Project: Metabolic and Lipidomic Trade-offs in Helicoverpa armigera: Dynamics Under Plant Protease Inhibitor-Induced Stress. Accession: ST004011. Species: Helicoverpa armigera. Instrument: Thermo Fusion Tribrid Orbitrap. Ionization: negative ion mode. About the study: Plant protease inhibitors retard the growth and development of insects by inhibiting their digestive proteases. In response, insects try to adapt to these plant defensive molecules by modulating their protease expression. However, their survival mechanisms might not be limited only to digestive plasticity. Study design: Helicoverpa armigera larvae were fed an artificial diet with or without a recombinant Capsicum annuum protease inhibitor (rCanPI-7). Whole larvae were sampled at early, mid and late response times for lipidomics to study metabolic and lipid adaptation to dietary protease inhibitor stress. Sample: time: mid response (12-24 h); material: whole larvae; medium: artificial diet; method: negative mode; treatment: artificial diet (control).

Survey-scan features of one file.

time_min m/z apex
14.23 238.9316 9.8e4
14.23 444.8908 8.2e4
14.51 520.9101 7.6e4
14.52 306.9191 9.5e4
14.83 947.7744 1.2e5
15.05 975.8054 1.9e5
15.99 434.8630 7.9e4
16.14 502.8506 1.0e5
16.23 568.8413 1.8e5
16.23 500.8536 1.6e5
16.23 364.8783 8.3e4
16.38 638.8259 1.1e5
16.44 432.8659 1.3e5
16.47 636.8290 1.8e5
16.53 374.9072 3.3e5
16.53 238.9321 1.5e5
16.56 306.9196 2.9e5
16.62 442.8948 4.7e5
16.62 772.8043 1.2e5
16.62 308.9167 9.6e4
16.68 376.9043 1.1e5
16.80 570.8382 1.2e5
16.80 840.7918 8.0e4
16.94 704.8167 1.7e5
16.94 774.8012 7.8e4
16.97 444.8918 1.5e5
16.97 706.8136 1.0e5
17.12 512.8792 1.6e5
17.39 510.8824 5.3e5
17.39 646.8580 4.5e5
17.39 648.8545 1.3e5
17.48 580.8668 1.8e5
17.60 716.8423 1.1e5
17.66 918.8085 1.3e5
